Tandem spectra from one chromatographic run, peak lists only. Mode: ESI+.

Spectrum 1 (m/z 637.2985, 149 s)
337.024 | 65; 393.086 | 66; 469.118 | 40; 525.180 | 213; 581.243 | 644;
637.306 | 999

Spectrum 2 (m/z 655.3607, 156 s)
337.023 | 25; 393.085 | 28; 394.089 | 24; 525.179 | 45; 526.183 | 123;
581.242 | 109; 582.245 | 434; 637.304 | 42; 638.307 | 999

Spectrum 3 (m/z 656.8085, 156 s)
337.023 | 37; 393.085 | 40; 469.119 | 21; 525.180 | 113; 526.182 | 72;
527.184 | 54; 528.188 | 44; 581.242 | 338; 582.245 | 194; 583.248 | 218;
584.252 | 300; 637.304 | 992; 638.307 | 260; 639.311 | 384; 640.314 | 999;
648.296 | 33; 654.330 | 118; 656.809 | 169

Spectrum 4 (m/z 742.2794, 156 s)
637.307 | 37; 659.283 | 84; 660.290 | 999; 736.283 | 40; 739.906 | 40

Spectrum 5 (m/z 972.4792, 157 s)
581.242 | 149; 582.245 | 22; 637.304 | 999; 638.309 | 198; 654.331 | 264;
655.334 | 48; 972.482 | 176

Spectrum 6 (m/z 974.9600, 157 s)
581.242 | 152; 582.245 | 26; 637.305 | 999; 638.309 | 219; 639.310 | 23;
640.315 | 21; 654.332 | 168; 655.334 | 38; 659.287 | 710; 660.291 | 153;
966.448 | 35; 966.943 | 23; 974.956 | 516

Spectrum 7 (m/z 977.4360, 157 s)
659.287 | 999; 659.787 | 29; 660.290 | 200; 977.437 | 679

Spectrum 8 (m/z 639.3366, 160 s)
337.024 | 51; 338.027 | 51; 339.029 | 41; 393.086 | 37; 394.089 | 63;
395.092 | 53; 470.120 | 41; 471.123 | 46; 525.179 | 25; 526.183 | 142;
527.186 | 291; 582.246 | 272; 583.249 | 999

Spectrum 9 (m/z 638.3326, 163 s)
337.023 | 83; 338.026 | 44; 393.085 | 76; 394.089 | 67; 469.117 | 30;
470.119 | 52; 525.179 | 108; 526.183 | 315; 581.242 | 198; 582.245 | 999

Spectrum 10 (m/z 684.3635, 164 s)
337.027 | 6; 341.018 | 15; 429.085 | 18; 501.357 | 6; 581.239 | 18;
582.244 | 30; 583.247 | 69; 624.324 | 6; 624.395 | 8; 625.345 | 10;
638.300 | 22; 639.308 | 147; 643.311 | 118; 661.322 | 98; 682.150 | 5;
684.368 | 999

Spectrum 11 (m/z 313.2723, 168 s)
91.055 | 777; 149.023 | 999; 205.086 | 214; 239.071 | 40; 313.273 | 261

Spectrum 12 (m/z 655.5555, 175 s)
59.062 | 44; 337.022 | 21; 394.091 | 29; 444.347 | 53; 525.177 | 39;
526.184 | 95; 581.242 | 58; 582.246 | 347; 638.308 | 999; 655.561 | 291

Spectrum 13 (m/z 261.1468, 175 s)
98.976 | 999; 99.979 | 123; 99.988 | 25; 116.989 | 55; 140.002 | 395;
141.004 | 90; 141.037 | 165; 158.060 | 64; 158.994 | 175; 159.034 | 77;
159.051 | 128; 160.037 | 192; 160.070 | 32; 177.042 | 65; 200.058 | 36;
201.063 | 90

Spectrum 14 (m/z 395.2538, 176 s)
59.066 | 8; 85.068 | 21; 147.118 | 31; 150.028 | 6; 195.122 | 54;
196.126 | 29; 321.210 | 109; 321.249 | 9; 335.227 | 70; 353.941 | 29;
377.282 | 20; 377.343 | 10; 378.331 | 50; 378.355 | 105; 395.256 | 999

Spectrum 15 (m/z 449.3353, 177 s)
59.063 | 693; 59.085 | 20; 69.067 | 21; 403.362 | 35; 413.342 | 17;
431.385 | 125; 431.403 | 36; 449.335 | 999

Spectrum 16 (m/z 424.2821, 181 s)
96.992 | 38; 133.085 | 9; 138.035 | 13; 149.023 | 59; 194.093 | 12;
222.123 | 17; 237.149 | 402; 252.135 | 33; 266.154 | 184; 323.224 | 18;
378.276 | 11; 389.341 | 17; 407.343 | 23; 407.401 | 15; 422.267 | 86;
424.282 | 999

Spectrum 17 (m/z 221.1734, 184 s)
57.075 | 141; 62.983 | 181; 67.056 | 153; 83.000 | 396; 98.979 | 515;
100.977 | 583; 100.988 | 312; 101.014 | 125; 101.042 | 62; 119.049 | 68;
120.078 | 68; 123.092 | 69; 133.065 | 72; 133.098 | 143; 137.057 | 73;
143.056 | 570; 145.074 | 224; 146.072 | 150; 161.065 | 315; 161.099 | 999;
193.160 | 259; 198.987 | 88; 203.120 | 266; 206.109 | 178

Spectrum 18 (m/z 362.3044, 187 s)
57.073 | 40; 71.087 | 46; 81.072 | 21; 85.102 | 41; 95.086 | 34;
109.100 | 22; 123.116 | 26; 235.242 | 21; 253.251 | 293; 271.262 | 69;
327.289 | 999; 345.300 | 450; 362.302 | 33

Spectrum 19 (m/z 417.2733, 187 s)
55.056 | 13; 67.056 | 14; 99.044 | 17; 111.116 | 12; 119.084 | 6;
149.023 | 35; 315.305 | 20; 324.328 | 186; 335.129 | 42; 357.311 | 43;
381.305 | 22; 399.384 | 57; 400.350 | 91; 417.274 | 999

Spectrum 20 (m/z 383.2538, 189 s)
301.139 | 117; 323.224 | 999; 341.234 | 409; 359.247 | 57; 383.254 | 414

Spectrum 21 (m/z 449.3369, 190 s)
59.062 | 91; 104.991 | 63; 307.242 | 37; 315.224 | 34; 323.210 | 20;
331.259 | 20; 341.250 | 62; 367.282 | 999; 389.257 | 260; 407.261 | 56;
413.342 | 26; 431.311 | 35; 431.347 | 26

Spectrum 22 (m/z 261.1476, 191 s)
98.976 | 999; 99.979 | 129; 99.984 | 214; 121.097 | 94; 140.002 | 703;
141.006 | 509; 159.032 | 514; 160.036 | 325; 200.058 | 182; 201.066 | 304;
226.178 | 129

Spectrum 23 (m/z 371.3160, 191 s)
55.055 | 29; 57.076 | 75; 59.063 | 61; 71.094 | 33; 83.090 | 72;
101.059 | 285; 111.044 | 289; 111.051 | 115; 113.132 | 42; 129.054 | 999;
147.065 | 213; 159.116 | 100; 161.130 | 76; 241.164 | 93; 241.178 | 293;
259.191 | 192; 329.244 | 72; 330.246 | 720; 353.299 | 75

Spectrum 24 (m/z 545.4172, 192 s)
67.065 | 5; 104.108 | 9; 123.116 | 5; 133.100 | 5; 184.078 | 15;
231.211 | 7; 247.164 | 9; 273.182 | 24; 295.225 | 39; 301.211 | 11;
321.239 | 42; 387.325 | 6; 401.388 | 12; 415.369 | 22; 433.418 | 10;
447.424 | 16; 465.230 | 7; 471.219 | 7; 486.260 | 7; 509.471 | 10;
527.410 | 14; 527.482 | 56; 543.649 | 34; 545.417 | 999

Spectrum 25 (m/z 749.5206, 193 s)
213.004 | 26; 367.282 | 44; 391.215 | 55; 405.224 | 64; 437.257 | 45;
465.248 | 356; 615.462 | 197; 629.479 | 154; 633.465 | 32; 689.498 | 999;
749.522 | 788

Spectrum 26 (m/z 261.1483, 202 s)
98.975 | 999; 99.979 | 310; 107.086 | 26; 116.986 | 54; 159.014 | 31;
159.030 | 60; 159.039 | 125; 160.000 | 125; 160.037 | 282; 163.148 | 32;
201.055 | 105; 244.103 | 116; 261.150 | 321

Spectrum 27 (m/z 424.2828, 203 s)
88.113 | 61; 96.991 | 24; 133.086 | 56; 149.022 | 20; 193.160 | 67;
222.127 | 72; 237.148 | 610; 239.149 | 50; 252.141 | 51; 264.136 | 79;
266.154 | 361; 323.227 | 273; 341.235 | 194; 359.245 | 122; 407.338 | 195;
424.276 | 999

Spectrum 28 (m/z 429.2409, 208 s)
88.111 | 9; 89.115 | 49; 165.088 | 81; 295.193 | 8; 310.279 | 8;
369.255 | 27; 412.348 | 38; 429.239 | 999

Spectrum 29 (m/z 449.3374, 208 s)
59.062 | 999; 449.334 | 847

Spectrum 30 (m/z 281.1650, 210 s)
57.071 | 21; 121.028 | 63; 122.033 | 31; 123.033 | 34; 127.084 | 31;
149.023 | 568; 150.026 | 835; 151.028 | 999; 160.997 | 27; 161.041 | 25;
205.085 | 21; 206.089 | 58; 207.090 | 138; 245.225 | 26; 263.236 | 27;
281.167 | 125

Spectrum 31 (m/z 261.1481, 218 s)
54.988 | 46; 93.072 | 36; 98.975 | 999; 99.978 | 422; 116.985 | 53;
130.068 | 56; 140.000 | 331; 140.960 | 132; 141.005 | 178; 158.009 | 72;
158.994 | 132; 159.032 | 311; 159.053 | 47; 160.035 | 250; 177.008 | 55;
178.047 | 33; 178.961 | 50; 200.058 | 52; 201.023 | 58; 201.061 | 268;
201.092 | 35

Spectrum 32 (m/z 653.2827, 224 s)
262.979 | 14; 329.098 | 31; 352.998 | 20; 385.158 | 8; 409.064 | 31;
413.266 | 25; 541.156 | 165; 541.235 | 6; 593.362 | 9; 593.379 | 15;
593.426 | 8; 597.218 | 307; 597.299 | 7; 653.280 | 999

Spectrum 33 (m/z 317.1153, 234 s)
86.096 | 28; 88.113 | 53; 98.974 | 59; 98.984 | 25; 128.954 | 50;
136.924 | 88; 196.916 | 26; 196.930 | 26; 196.956 | 26; 214.954 | 37;
254.983 | 20; 256.963 | 975; 257.065 | 20; 257.149 | 20; 257.246 | 20;
258.137 | 20; 272.097 | 62; 274.972 | 212; 274.989 | 31; 282.249 | 37;
292.982 | 21; 299.135 | 43; 299.160 | 43; 300.259 | 22; 317.114 | 999

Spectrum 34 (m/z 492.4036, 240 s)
100.112 | 44; 102.128 | 999; 149.021 | 25; 251.046 | 125; 307.109 | 184;
363.171 | 410; 380.170 | 32; 419.234 | 277; 433.271 | 23; 436.230 | 24;
475.296 | 509; 492.404 | 460

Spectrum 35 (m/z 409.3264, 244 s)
58.075 | 7; 71.087 | 11; 95.091 | 15; 109.104 | 8; 127.115 | 9;
133.100 | 11; 149.023 | 128; 150.027 | 39; 167.031 | 13; 168.036 | 13;
195.124 | 11; 289.976 | 7; 307.224 | 10; 319.185 | 10; 349.070 | 18;
349.261 | 7; 349.273 | 46; 373.332 | 11; 373.351 | 11; 377.345 | 7;
391.355 | 50; 391.398 | 8; 392.269 | 27; 392.295 | 23; 392.347 | 29;
409.329 | 999

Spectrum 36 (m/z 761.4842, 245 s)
179.106 | 51; 184.072 | 31; 219.174 | 949; 632.328 | 21; 688.402 | 38;
744.462 | 112; 761.486 | 999

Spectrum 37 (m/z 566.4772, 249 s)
88.112 | 705; 161.128 | 19; 233.229 | 23; 311.288 | 18; 321.241 | 27;
369.351 | 804; 461.364 | 21; 479.374 | 120; 566.476 | 999

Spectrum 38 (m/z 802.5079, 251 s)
59.065 | 81; 184.073 | 92; 185.075 | 38; 219.173 | 34; 412.292 | 37;
414.270 | 9; 617.517 | 23; 619.460 | 11; 727.508 | 50; 743.451 | 75;
766.446 | 38; 785.566 | 52; 802.510 | 999

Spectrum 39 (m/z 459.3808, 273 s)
88.112 | 10; 156.038 | 5; 207.098 | 28; 207.112 | 9; 217.122 | 13;
301.143 | 110; 305.245 | 86; 441.327 | 18; 442.316 | 23; 459.380 | 999

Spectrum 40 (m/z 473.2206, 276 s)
147.021 | 114; 147.116 | 40; 165.030 | 42; 210.992 | 29; 229.003 | 46;
249.067 | 32; 305.033 | 40; 305.131 | 61; 361.097 | 89; 361.192 | 174;
413.262 | 21; 417.159 | 999; 417.255 | 74; 473.221 | 416

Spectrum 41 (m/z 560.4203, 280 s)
88.113 | 371; 173.135 | 28; 221.130 | 47; 287.181 | 18; 315.147 | 38;
383.309 | 41; 397.309 | 126; 413.296 | 129; 542.468 | 49; 560.418 | 999

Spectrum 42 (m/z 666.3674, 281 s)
335.177 | 22; 433.152 | 28; 453.123 | 25; 509.184 | 119; 565.247 | 91;
621.309 | 992; 666.367 | 999

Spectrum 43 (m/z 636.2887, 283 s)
74.097 | 54; 223.048 | 62; 279.118 | 139; 522.948 | 427; 619.452 | 52;
621.313 | 999

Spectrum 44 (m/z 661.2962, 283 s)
184.073 | 999; 643.516 | 30

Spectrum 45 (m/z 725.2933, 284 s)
643.291 | 999; 684.233 | 159; 725.295 | 413

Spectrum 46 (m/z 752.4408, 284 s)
86.097 | 25; 132.114 | 22; 132.138 | 936; 175.134 | 19; 184.073 | 34;
621.314 | 33; 643.304 | 51; 669.265 | 31; 693.448 | 47; 752.438 | 999

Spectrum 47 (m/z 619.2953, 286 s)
59.065 | 39; 184.072 | 70; 213.191 | 50; 223.057 | 32; 337.151 | 31;
339.249 | 181; 339.265 | 63; 453.128 | 73; 456.341 | 36; 473.392 | 112;
498.903 | 114; 509.183 | 154; 525.885 | 196; 527.414 | 157; 558.901 | 161;
559.321 | 202; 559.946 | 323; 573.492 | 82; 583.553 | 165; 587.470 | 83;
587.496 | 124; 601.425 | 42; 601.459 | 126; 601.516 | 84; 601.560 | 126;
602.436 | 419; 602.477 | 42; 619.292 | 999

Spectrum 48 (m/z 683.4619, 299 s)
59.063 | 78; 59.077 | 16; 264.266 | 40; 265.270 | 6; 313.273 | 8;
409.262 | 9; 494.386 | 10; 500.448 | 52; 502.825 | 19; 545.290 | 34;
563.275 | 15; 567.248 | 16; 623.314 | 89; 623.383 | 11; 623.431 | 49;
623.459 | 16; 624.432 | 38; 681.245 | 23; 681.312 | 6; 683.460 | 999

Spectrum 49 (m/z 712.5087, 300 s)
88.112 | 117; 627.750 | 12; 654.453 | 25; 712.519 | 999

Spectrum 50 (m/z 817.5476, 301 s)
163.111 | 61; 179.106 | 14; 203.144 | 10; 219.173 | 315; 308.124 | 9;
364.184 | 10; 470.230 | 32; 526.295 | 10; 576.270 | 106; 582.350 | 8;
632.331 | 174; 688.393 | 176; 744.459 | 29; 800.515 | 38; 817.547 | 999

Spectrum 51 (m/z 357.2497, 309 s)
71.084 | 10; 81.073 | 22; 86.096 | 12; 93.070 | 42; 104.106 | 25;
118.920 | 30; 121.101 | 24; 162.945 | 280; 180.956 | 33; 184.070 | 34;
236.237 | 80; 239.137 | 38; 240.032 | 14; 252.148 | 15; 264.266 | 20;
264.273 | 60; 340.356 | 520; 341.088 | 80; 348.245 | 180; 348.741 | 75;
357.249 | 999

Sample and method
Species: Homo sapiens
Preparation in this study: Serum lipid extraction.
Method: LC-QTOF positive mode
Clinical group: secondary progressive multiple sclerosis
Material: serum
Study: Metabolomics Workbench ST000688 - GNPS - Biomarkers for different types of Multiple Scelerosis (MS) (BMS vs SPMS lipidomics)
